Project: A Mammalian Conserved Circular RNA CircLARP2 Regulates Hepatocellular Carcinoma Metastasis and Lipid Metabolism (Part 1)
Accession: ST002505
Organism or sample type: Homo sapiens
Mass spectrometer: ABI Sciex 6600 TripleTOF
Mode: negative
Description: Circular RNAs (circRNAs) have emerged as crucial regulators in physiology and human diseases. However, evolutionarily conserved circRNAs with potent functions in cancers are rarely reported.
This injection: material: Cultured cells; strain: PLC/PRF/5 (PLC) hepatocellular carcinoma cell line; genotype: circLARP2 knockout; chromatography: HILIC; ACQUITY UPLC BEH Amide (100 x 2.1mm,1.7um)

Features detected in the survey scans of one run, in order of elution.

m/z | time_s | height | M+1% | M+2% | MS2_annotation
156.031 | 401 | 4.6e4 | 9 | - |
115.003 | 401 | 1.3e4 | 5 | - |
371.071 | 402 | 1.9e4 | 14 | 9 |
231.062 | 403 | 1.1e5 | 11 | - | C8H11N2O6-
405.163 | 405 | 1.2e4 | 23 | - | C15H25N4O9-
261.072 | 405 | 1.7e5 | 8 | - |
129.019 | 405 | 3.0e4 | 5 | - |
147.030 | 406 | 4.0e4 | 6 | 2 | C5H7O5-
335.075 | 407 | 2.4e4 | 9 | - |
132.030 | 407 | 2.0e4 | 5 | - |
243.063 | 408 | 1.3e4 | 11 | - |
664.119 | 409 | 4.3e4 | 22 | 5 |
435.172 | 410 | 3.6e4 | 15 | 2 | C16H27N4O10-
696.145 | 410 | 2.4e4 | 22 | 5 |
428.215 | 411 | 4.6e4 | 16 | 3 | C18H30N5O7-
231.099 | 411 | 3.2e4 | - | - | C9H15N2O5-
302.099 | 412 | 5.6e4 | - | - | C11H16N3O7-
61.988 | 412 | 1.1e4 | - | - |
160.061 | 413 | 2.0e4 | - | - |
225.099 | 414 | 5.2e4 | 9 | 1 | C9H13N4O3-
361.172 | 414 | 1.3e4 | - | - |
353.059 | 416 | 7.9e4 | 11 | 7 |
375.040 | 416 | 1.3e4 | - | - |
154.062 | 419 | 5.4e4 | 6 | 1 |
307.114 | 419 | 3.6e4 | 11 | 2 | C11H19N2O8-
492.197 | 420 | 1.9e4 | 18 | 4 |
247.094 | 422 | 2.4e4 | 10 | 1 | C9H15N2O6-
396.116 | 422 | 1.2e4 | 16 | - | C14H22NO12-
258.038 | 422 | 1.0e4 | 9 | - |
421.158 | 423 | 3.1e4 | 17 | 3 |
133.014 | 425 | 3.4e4 | 5 | - | Malic acid, C4H6O5 [M-H]-
185.057 | 426 | 2.3e4 | 8 | - |
132.030 | 426 | 1.6e4 | - | - |
203.067 | 426 | 1.1e4 | 10 | - |
522.208 | 426 | 1.3e4 | 21 | 4 |
129.019 | 427 | 1.9e4 | 6 | - |
173.009 | 427 | 1.5e4 | 5 | - |
233.077 | 429 | 3.5e4 | 7 | - | C8H13N2O6-
478.181 | 430 | 1.8e4 | 17 | 4 |
405.162 | 431 | 1.8e4 | 17 | - | C15H25N4O9-
448.169 | 432 | 1.2e4 | 20 | 5 | C16H26N5O10-
60.993 | 432 | 1.1e4 | - | - |
343.092 | 432 | 4.4e4 | 11 | - | C10H20N2O9P-
260.088 | 432 | 1.0e4 | 10 | - |
296.037 | 433 | 3.0e4 | 9 | 9 | C8H14N3O5S2-
229.083 | 433 | 2.5e4 | - | - |
243.027 | 435 | 1.8e5 | 5 | - |
219.062 | 435 | 1.1e4 | - | - |
487.063 | 435 | 2.5e4 | 12 | - |
808.124 | 435 | 1.6e4 | 25 | 11 |
632.205 | 435 | 1.1e4 | 25 | 11 |
604.061 | 436 | 1.2e4 | 26 | - |
563.035 | 436 | 1.1e4 | - | - |
660.006 | 436 | 1.0e4 | 18 | - |
601.130 | 436 | 1.0e4 | - | - |
540.054 | 437 | 3.7e5 | 15 | 4 |
96.959 | 437 | 2.1e5 | - | - |
340.996 | 437 | 9.6e4 | 6 | - |
558.067 | 437 | 7.5e4 | - | - |
522.045 | 437 | 7.4e4 | 16 | - | C15H18N5O12P2-
662.102 | 437 | 3.2e4 | 18 | - |
79.957 | 437 | 2.1e4 | - | - |
326.981 | 437 | 1.5e4 | - | - |
760.069 | 437 | 1.3e4 | 27 | 11 |
194.927 | 437 | 1.2e4 | - | - |
300.042 | 439 | 3.2e4 | - | - |
499.014 | 439 | 3.9e4 | 17 | - |
578.986 | 440 | 1.1e4 | - | - |
333.059 | 441 | 1.6e5 | 13 | 4 | C9H18O11P-
809.158 | 441 | 5.6e4 | 44 | 13 |
604.175 | 441 | 2.4e4 | 29 | - |
610.079 | 441 | 1.2e4 | 26 | - |
684.057 | 441 | 1.1e4 | - | - |
606.075 | 441 | 1.1e7 | 15 | 3 |
402.994 | 441 | 7.5e5 | 10 | 3 |
807.001 | 441 | 1.7e5 | 24 | 7 |
482.964 | 441 | 7.3e4 | - | - |
302.534 | 441 | 5.5e4 | - | - |
709.024 | 441 | 4.3e4 | 30 | - |
1010.089 | 441 | 2.9e4 | - | - |
494.047 | 441 | 2.1e4 | 12 | - |
464.950 | 441 | 1.7e4 | - | - |
202.073 | 441 | 1.3e4 | - | - |
562.932 | 441 | 1.1e4 | - | - |
238.891 | 442 | 5.9e4 | - | - |
1011.074 | 442 | 1.3e4 | - | - |
628.057 | 442 | 4.7e4 | 30 | - |
535.039 | 446 | 9.7e4 | 19 | 4 | C14H21N2O16P2-
110.985 | 446 | 1.4e4 | - | - |
481.070 | 447 | 1.1e4 | - | - |
617.246 | 448 | 2.1e4 | 31 | - |
436.158 | 448 | 1.5e4 | - | - |
60.993 | 448 | 1.1e4 | - | - |
346.056 | 449 | 1.2e5 | 9 | 2 |
189.052 | 449 | 2.6e4 | 7 | - |
613.140 | 450 | 3.4e5 | 17 | 3 |
322.045 | 450 | 6.7e4 | - | - |
497.102 | 450 | 4.1e4 | 17 | - |
462.103 | 450 | 3.9e4 | 15 | - |
402.080 | 450 | 2.7e4 | 13 | - |
